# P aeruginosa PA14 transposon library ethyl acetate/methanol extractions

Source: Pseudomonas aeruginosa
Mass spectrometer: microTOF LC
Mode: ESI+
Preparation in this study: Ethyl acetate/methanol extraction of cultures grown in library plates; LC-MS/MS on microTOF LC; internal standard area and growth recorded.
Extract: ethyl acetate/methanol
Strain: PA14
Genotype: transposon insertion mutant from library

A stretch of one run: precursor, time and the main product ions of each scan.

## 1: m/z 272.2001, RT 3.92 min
strong (>30%): 159.0686 184.0753 270.1854 272.2009
medium (5-30%): 172.0753 173.0828 185.0809 186.0852
weak (<5%): 146.0726 158.0539 160.0729 168.0808 169.0889 171.0550 174.0609 175.0664 177.1947 187.0952

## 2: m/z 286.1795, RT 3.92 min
strong (>30%): 159.0676 175.0604 184.0726 198.0894 286.1823
medium (5-30%): 172.0757 172.9945 176.0749 185.0808 186.0621 188.0805 199.0987 210.0990 217.9503 241.9518 244.1349 270.1874 284.1949

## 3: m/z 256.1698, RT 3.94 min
strong (>30%): 158.0558 159.0651 175.0587 184.0744 198.0933
medium (5-30%): 146.0562 147.0662 156.0806 162.0565 168.0836 172.0779 176.0680 183.0662 186.0553 199.1003 212.1015 226.1181 256.1672

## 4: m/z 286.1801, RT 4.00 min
strong (>30%): 159.0678 175.0632 286.1781
medium (5-30%): 156.0786 158.0591 160.0748 162.0569 172.0779 174.0567 183.0691 184.0755 186.0613 188.0667 198.0902 211.1171 226.1248 240.1341 268.1759

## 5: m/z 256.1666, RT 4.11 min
strong (>30%): 159.0659 172.0735 175.0620 184.0741 186.0583 234.9447 256.1649
medium (5-30%): 118.0651 146.0569 147.0762 167.0692 170.0566 174.0543 187.0593 189.0802 200.0672 212.9270 241.9327

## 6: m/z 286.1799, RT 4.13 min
strong (>30%): 159.0673 172.0749 198.0880 286.1810
medium (5-30%): 130.0669 146.0575 158.0590 162.0554 175.0636 176.0682 183.0706 184.0757 185.0857 186.0870 188.0705 201.0810 212.1012 284.2045

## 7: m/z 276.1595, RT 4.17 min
strong (>30%): 175.0639 274.1837
medium (5-30%): 147.0645 158.0592 159.0674 160.0722 162.0560 172.0657 174.0545 188.0676 189.0784 199.0960 230.1236 244.1286 260.7968 273.2062 276.1609
weak (<5%): 176.0790

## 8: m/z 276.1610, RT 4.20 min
strong (>30%): 175.0625 274.1824
medium (5-30%): 140.9722 144.0406 146.0617 147.0656 159.0711 172.0798 173.0787 174.0820 176.0636 186.0850 188.0718 189.0712 202.0833 203.0910 273.2074 276.1628

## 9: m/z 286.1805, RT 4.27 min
strong (>30%): 159.0681 184.0765 198.0931 286.1814
medium (5-30%): 146.0601 158.0624 160.0714 162.0559 172.0768 175.0620 176.0684 183.0674 185.0811 186.0638 188.0720 199.0928 202.0881 240.1405

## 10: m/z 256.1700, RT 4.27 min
strong (>30%): 159.0670 172.0751 175.0630 184.0764 186.0555 188.0703 256.1683
medium (5-30%): 95.0445 145.0733 146.0603 158.0613 174.0531 176.0771 185.0863 189.0742 198.0924 200.0820 234.9350

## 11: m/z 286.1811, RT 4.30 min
strong (>30%): 159.0685 184.0753 198.0905 286.1816
medium (5-30%): 156.0801 158.0591 160.0750 162.0566 172.0743 174.0538 175.0621 176.0689 183.0708 185.0811 188.0717 199.0962 212.1091 240.1399

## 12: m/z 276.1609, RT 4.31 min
strong (>30%): 175.0619 274.1837
medium (5-30%): 146.0622 147.0652 159.0661 160.0710 161.0664 172.0748 173.0770 176.0667 188.0708 189.0823 200.1042 202.0781 273.2038 276.1634
weak (<5%): 186.0895 244.1282

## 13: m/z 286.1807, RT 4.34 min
strong (>30%): 159.0673 172.0756 175.0615 184.0766 198.0890 286.1799
medium (5-30%): 146.0595 158.0615 160.0765 162.0532 183.0691 185.0826 186.0832 188.0708 199.0923 212.1067 226.1232 284.2012

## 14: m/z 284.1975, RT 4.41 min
strong (>30%): 158.0626 159.0683 162.0554 172.0775 175.0627 183.0683 184.0741 186.0583 198.0922 284.2001
medium (5-30%): 146.0610 160.0736 176.0709 185.0845 188.0667 199.0960 226.1274 240.1402

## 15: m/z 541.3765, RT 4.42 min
strong (>30%): 270.1869 272.2024
medium (5-30%): 271.1922 273.2024
weak (<5%): 82.0849 286.1729 370.8285 444.9672 516.6747

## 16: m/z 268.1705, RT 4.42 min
strong (>30%): 159.0688 184.0763 185.0833
medium (5-30%): 168.0832 172.0771 186.0906 198.0909 199.0970
weak (<5%): 158.0610 160.0729 173.0829

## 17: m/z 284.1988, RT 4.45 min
strong (>30%): 158.0597 159.0677 172.0753 175.0618 184.0771 186.0581 198.0918
medium (5-30%): 160.0736 162.0548 174.0581 176.0692 183.0680 185.0834 188.0692 212.1095 226.1190 240.1372 284.1988

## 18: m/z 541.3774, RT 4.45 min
strong (>30%): 270.1849 272.1986
medium (5-30%): 271.1917 273.2034
weak (<5%): 187.0866 268.3021 274.1998 286.1785 343.1332 424.4478 424.9864

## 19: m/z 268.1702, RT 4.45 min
strong (>30%): 159.0681 172.0757 184.0759 185.0832
medium (5-30%): 168.0800 186.0910 198.0905
weak (<5%): 158.0587 160.0735 173.0817 199.0976

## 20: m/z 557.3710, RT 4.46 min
strong (>30%): 270.1870 272.1985 288.1957
medium (5-30%): 159.0698 271.1861 273.2039 286.1798 298.2113
weak (<5%): 168.0837 277.2288 279.1531 284.1702 287.1867 289.1994 299.2028 300.1628

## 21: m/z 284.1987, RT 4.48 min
strong (>30%): 159.0695 184.0755 198.0916
medium (5-30%): 146.0597 158.0578 160.0735 162.0549 172.0766 175.0636 176.0715 183.0696 185.0839 186.0580 199.1000 212.1041 226.1248 240.1402 284.2016

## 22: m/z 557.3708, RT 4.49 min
strong (>30%): 270.1861 272.2030 286.1801 288.1959
medium (5-30%): 159.0685 271.1911 273.1983 287.1845 288.1145 289.1919 443.1801
weak (<5%): 122.0668 172.0739 188.0997 191.0220 274.2020 279.0684 285.2139

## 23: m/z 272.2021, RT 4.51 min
strong (>30%): 159.0688 270.1861 272.2017
medium (5-30%): 172.0768 184.0759 185.0827 186.0891
weak (<5%): 130.0650 146.0612 158.0586 160.0715 168.0818 173.0810 175.0612 188.0707 198.0910 199.0989 200.1047

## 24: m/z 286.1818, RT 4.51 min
strong (>30%): 159.0683 175.0625 184.0755 198.0913 286.1803
medium (5-30%): 146.0594 158.0617 160.0744 162.0563 172.0757 176.0682 183.0691 185.0816 186.0816 188.0704 199.0974 212.1062 284.1997

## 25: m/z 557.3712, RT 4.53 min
strong (>30%): 270.1831 272.2010 286.1804 288.1977
medium (5-30%): 271.1860 273.2063 287.1849 289.2034 298.2133 414.2669
weak (<5%): 160.0739 193.9755 213.1127 226.1280 244.1681 284.2037 285.2136 296.1841

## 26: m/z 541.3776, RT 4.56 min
strong (>30%): 270.1857 272.1991
medium (5-30%): 271.1876 273.2032
weak (<5%): 185.0829

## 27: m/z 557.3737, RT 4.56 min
strong (>30%): 270.1881 272.2001 286.1796 288.1941
medium (5-30%): 146.0491 185.0837 198.0888 271.1866 273.2023 284.1983 285.2070 287.1747 289.1992
weak (<5%): 159.0677 222.8990 260.7542 273.0516 472.8992

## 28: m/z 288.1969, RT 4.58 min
strong (>30%): 159.0682 288.1965
medium (5-30%): 158.0614 162.0558 172.0758 175.0630 176.0665 184.0746 186.0771 188.0704 198.0914 286.1796
weak (<5%): 146.0587 160.0721 183.0678 185.0829 199.0951 212.1058

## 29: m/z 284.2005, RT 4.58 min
strong (>30%): 159.0673 172.0773 184.0753 186.0584 198.0918 284.2002
medium (5-30%): 130.0646 158.0598 160.0752 162.0539 174.0602 175.0643 183.0699 185.0832 188.0712 199.0939 202.0897 212.1084

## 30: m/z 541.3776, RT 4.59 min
strong (>30%): 270.1859 272.2017
medium (5-30%): 271.1895 273.2060
weak (<5%): 185.0852

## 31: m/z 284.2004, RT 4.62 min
strong (>30%): 159.0682 175.0634 184.0763 186.0587 198.0919
medium (5-30%): 146.0591 158.0578 160.0746 162.0583 172.0769 174.0568 176.0717 183.0683 185.0860 188.0746 212.1056 226.1215 284.1997

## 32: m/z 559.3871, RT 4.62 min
strong (>30%): 272.2026 288.1962
medium (5-30%): 270.1853 273.2039 286.1779 287.1815 289.2022
weak (<5%): 227.1553 271.1881 274.1963 298.2171

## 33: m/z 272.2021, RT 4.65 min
strong (>30%): 272.2025
medium (5-30%): 159.0685 172.0762 184.0761 185.0838 270.1844
weak (<5%): 130.0670 146.0623 158.0606 160.0738 168.0818 170.0566 173.0799 175.0632 186.0844 188.0717 198.0881

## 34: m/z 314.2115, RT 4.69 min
strong (>30%): 159.0681 172.0751 314.2101
medium (5-30%): 146.0594 158.0603 160.0734 162.0572 173.0782 174.0541 175.0629 176.0703 184.0757 186.0913 188.0712 198.0893 216.0956 296.1969 312.1862

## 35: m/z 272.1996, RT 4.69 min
strong (>30%): 159.0679 270.1844 272.2008
medium (5-30%): 160.0704 172.0744 175.0596 184.0729 185.0817 186.0780
weak (<5%): 133.0513 146.0649 158.0569 170.0644 173.0717 187.0658 188.0759 214.1134 256.0826

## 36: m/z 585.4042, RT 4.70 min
strong (>30%): 288.1976 298.2169 299.2222
medium (5-30%): 154.1230 172.0736 211.1258 225.0842 260.1686 263.0346 271.1913 272.2075 289.1919 296.1999 297.2067 300.1946 310.1726 314.2017 582.3121

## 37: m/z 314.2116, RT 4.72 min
strong (>30%): 159.0683 314.2110
medium (5-30%): 158.0610 160.0702 162.0537 172.0769 173.0793 175.0634 176.0698 184.0768 185.0862 187.0885 188.0691 198.0915 202.0849 212.1051 226.1179 296.1928

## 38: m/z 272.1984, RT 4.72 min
strong (>30%): 159.0684 270.1874 272.1995
medium (5-30%): 172.0754 173.0856 175.0629 184.0726 185.0845 186.0542 188.0726
weak (<5%): 128.0607 146.0648 158.0568 160.0665 169.0932 213.0751 218.0820 228.0968

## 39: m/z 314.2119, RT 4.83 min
strong (>30%): 159.0671 314.2099
medium (5-30%): 146.0583 158.0607 160.0726 162.0566 172.0751 175.0602 176.0684 183.0659 184.0759 185.0832 186.0856 188.0704 196.0783 198.0900 202.0844 216.0999

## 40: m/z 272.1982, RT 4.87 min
strong (>30%): 159.0692 172.0755 272.1981
medium (5-30%): 120.0472 146.0653 156.0842 158.0573 160.0729 168.0758 175.0657 184.0766 185.0872 186.0813 187.0920 193.0006 198.0990 228.0976 270.1870

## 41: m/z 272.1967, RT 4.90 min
strong (>30%): 159.0675 175.0622 184.0789 270.1837
medium (5-30%): 116.0652 132.0444 146.0577 147.0685 160.0713 172.0741 185.0851 186.0661 187.0610 188.0682 192.0720 198.0990 200.0686 270.3216

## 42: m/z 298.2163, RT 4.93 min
strong (>30%): 159.0687 298.2155
medium (5-30%): 160.0715 172.0765 173.0792 184.0762 185.0818 186.0896 296.1973
weak (<5%): 168.0813 169.0821 175.0633 183.0634 198.0896 200.0955 210.0961 211.1017 228.1396

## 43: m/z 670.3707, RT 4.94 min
strong (>30%): 315.1020 381.2621
medium (5-30%): 97.0683 204.0276 211.1374 245.0954 333.1324 348.1344 357.1863 382.2610 503.2471 527.3156 537.2158
weak (<5%): 286.1941 311.1168 451.2269 528.3194 538.2209

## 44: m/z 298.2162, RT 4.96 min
strong (>30%): 159.0682 298.2168
medium (5-30%): 172.0751 184.0767 185.0830 186.0907 198.0908 296.1981
weak (<5%): 168.0785 170.0639 173.0799 175.0602 182.0966 183.0720 187.0924 199.0979 200.1067 212.1024

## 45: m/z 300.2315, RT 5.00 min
strong (>30%): 298.2157 300.2319
medium (5-30%): 159.0671 172.0749 184.0755 185.0838 186.0903
weak (<5%): 145.0526 160.0705 168.0797 173.0792 187.0892 198.0924 199.0993

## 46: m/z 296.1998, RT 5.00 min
strong (>30%): 159.0688 184.0757 185.0816
medium (5-30%): 158.0596 168.0788 172.0759 186.0904 198.0907 200.1129 210.0894 211.0973 296.1965
weak (<5%): 145.0438 160.0745 173.0831 183.0629 196.0717 199.0939

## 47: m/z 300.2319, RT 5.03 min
strong (>30%): 159.0680 298.2170 300.2330
medium (5-30%): 172.0758 173.0832 184.0756 185.0828
weak (<5%): 130.0679 145.0515 160.0709 168.0800 186.0882 198.0912

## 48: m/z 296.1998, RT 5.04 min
strong (>30%): 159.0683 172.0745 184.0746 185.0822 186.0911 296.2007
medium (5-30%): 158.0598 168.0803 198.0920 199.0981 210.0902 211.0955
weak (<5%): 130.0595 160.0667 173.0849 183.0657 196.0756 251.2808

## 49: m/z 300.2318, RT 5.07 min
strong (>30%): 298.2182 300.2335
medium (5-30%): 159.0704 172.0755 184.0750 185.0849 186.0885
weak (<5%): 158.0656 160.0723 168.0825 173.0801 187.0951 198.0891 200.1013 256.1755

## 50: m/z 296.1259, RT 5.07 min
strong (>30%): 184.0766 185.0842
medium (5-30%): 159.0679 168.0819 172.0771 186.0897 198.0903 199.1000 210.0949
weak (<5%): 130.0672 158.0656 178.0450 183.9014 187.1013 198.1531 212.1047 226.1140 240.1394

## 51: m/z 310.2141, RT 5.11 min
strong (>30%): 159.0663 172.0778 310.2161
medium (5-30%): 95.0880 160.0726 161.0851 173.0874 175.0665 184.0689 185.0842 188.0682 196.0829 198.0922 199.0692 210.0872 212.1056 245.1058 268.1254

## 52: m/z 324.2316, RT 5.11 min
strong (>30%): 159.0685 160.0752 172.0725 198.0948 199.1023 324.2321
medium (5-30%): 120.0432 146.0522 173.0590 184.0718 184.1952 185.0873 186.0946 190.0368 197.0866 212.0166 224.1044 242.1510

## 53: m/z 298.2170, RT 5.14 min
strong (>30%): 184.0763 298.2184
medium (5-30%): 159.0681 168.0812 172.0761 185.0843 186.0895
weak (<5%): 156.0799 158.0572 160.0763 173.0818 183.0738 187.0892 198.0940 200.1069 210.0903 296.2014

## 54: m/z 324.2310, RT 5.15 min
strong (>30%): 159.0672 172.0741 184.0749 198.0910 324.2318
medium (5-30%): 146.0303 158.0652 160.0697 173.0812 182.0989 185.0820 186.0857 190.0454 199.0979 210.0966 211.0892 225.1134 254.1589

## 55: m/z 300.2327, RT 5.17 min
strong (>30%): 159.0686 298.2166 300.2333
medium (5-30%): 160.0737 172.0766 184.0765 185.0829
weak (<5%): 168.0804 173.0838 186.0881 198.0879 199.1020

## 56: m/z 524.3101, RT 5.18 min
strong (>30%): 211.1301 357.1865 381.2581
medium (5-30%): 135.1161 153.1248 172.0738 187.0580 245.1022 263.0453 287.1330 308.1556 381.3740 382.2685 397.2299 413.0618 507.2988
weak (<5%): 171.1386 373.2250

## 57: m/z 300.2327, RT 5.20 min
strong (>30%): 159.0685 298.2166 300.2326
medium (5-30%): 172.0762 184.0763 185.0832 186.0888
weak (<5%): 160.0719 168.0804 173.0795 198.0909 199.0955

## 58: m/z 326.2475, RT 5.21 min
strong (>30%): 172.0747 198.0919 324.2333 326.2469
medium (5-30%): 159.0685 160.0701 184.0745 185.0802 186.0879 199.1004 225.1056
weak (<5%): 173.0834 174.0844 183.0680 200.1017 214.1186 226.1250 242.1570

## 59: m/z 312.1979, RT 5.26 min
strong (>30%): 146.0660 159.0662 172.0778 175.0598 188.0773 198.0888 212.1089 245.1118
medium (5-30%): 130.0740 153.0252 158.0613 160.0345 162.0567 174.0555 176.0683 186.0567 226.0801 227.0981

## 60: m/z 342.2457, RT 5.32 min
strong (>30%): 159.0684 184.0772 342.2448
medium (5-30%): 144.0525 158.0547 168.0781 172.0771 173.0792 188.0699 189.0768 196.0743 198.0855 200.1090 210.1000 212.1053 252.1312 299.2922 340.2282

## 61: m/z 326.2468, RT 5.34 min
strong (>30%): 172.0755 324.2326 326.2469
medium (5-30%): 159.0683 173.0828 184.0755 185.0847 186.0904 198.0939
weak (<5%): 160.0757 174.0903 183.0715 187.0855 199.0995 210.0898 212.1098 214.1210 225.1206

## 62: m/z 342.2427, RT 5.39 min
strong (>30%): 342.2432
medium (5-30%): 159.0664 162.0516 172.0859 176.0771 184.0741 185.0786 188.0701 189.0802 198.0900 199.1019 215.0903 244.1288 254.1591 266.2811 274.1603 324.2323 340.2244

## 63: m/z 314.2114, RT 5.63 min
strong (>30%): 186.0498 314.2126
medium (5-30%): 146.0572 158.0569 170.0894 173.0868 175.0642 176.0681 179.0066 184.0735 188.0703 189.0756 198.0875 200.0589 212.0715 213.0752 215.7633 216.1098

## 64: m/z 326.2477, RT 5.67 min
strong (>30%): 159.0690 184.0754 326.2460
medium (5-30%): 146.0189 147.0374 160.0721 172.0681 185.0870 190.0342 227.0972 255.1250

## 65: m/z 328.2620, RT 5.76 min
strong (>30%): 326.2476 328.2623
medium (5-30%): 159.0672 172.0736 173.0778 184.0728 185.0714 190.0302 198.0888 227.0961
weak (<5%): 132.0802 158.0644 160.0661 168.0831 186.0885 199.0898 242.1564 287.2505

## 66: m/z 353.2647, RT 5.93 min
strong (>30%): 159.0673 172.0746
medium (5-30%): 160.0669 175.0719 186.1031 242.1507 284.1992 298.2229 308.2343 350.3464 353.2674

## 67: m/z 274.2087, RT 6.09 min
strong (>30%): 245.1680 258.1864
medium (5-30%): 146.0576 159.0683 160.0428 170.0565 172.0824 174.0529 175.0608 185.0872 186.0870 188.0735 242.1408 254.1285 259.1857 272.2014

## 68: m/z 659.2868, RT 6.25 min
strong (>30%): 659.2892
medium (5-30%): 363.2447
weak (<5%): 391.1631 480.8077 493.3274 493.7097 494.0072 623.3259

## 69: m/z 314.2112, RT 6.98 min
strong (>30%): 188.0757 260.0595 314.2104
medium (5-30%): 107.0392 146.0592 159.0662 162.0486 175.0625 184.0737 186.0544 200.0716 203.0817 204.0639 296.3381 300.2319 301.2535 312.1968 312.3207

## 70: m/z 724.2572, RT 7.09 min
strong (>30%): 683.2308 684.2368 685.2278
medium (5-30%): 333.0316 433.1249 627.1623 667.1973 669.1982 686.2275
weak (<5%): 359.0417 377.0559 399.0804 401.0733 403.1177 415.1098 668.1996 670.1863 687.2309

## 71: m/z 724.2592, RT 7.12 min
strong (>30%): 683.2308 685.2307
medium (5-30%): 667.2004 669.1902 684.2328 686.2324
weak (<5%): 313.0870 333.0326 335.0222 359.0470 381.0566 399.0785 415.1015 417.1028 581.5128 627.1783 628.1685 668.1900

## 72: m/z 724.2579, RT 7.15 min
strong (>30%): 683.2324
medium (5-30%): 359.0518 399.0785 415.1037 667.2027 684.2258 685.2281 686.2319
weak (<5%): 279.1068 333.0334 335.0235 345.0252 349.0581 361.0631 493.1462 668.2004 669.1877 685.4242

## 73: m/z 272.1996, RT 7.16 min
strong (>30%): 159.0704 172.0747 270.1850 272.1985
medium (5-30%): 145.0500 146.0547 147.0634 158.0570 173.0786 174.0527 184.0764 185.0848 186.0885 188.0732 198.0896 199.0867 216.1007 247.0951

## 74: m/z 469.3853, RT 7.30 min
strong (>30%): 123.1162 368.3536 369.3583
medium (5-30%): 197.9726 232.1383 260.7443 311.2846 328.3190 396.3655 467.0362 467.3717
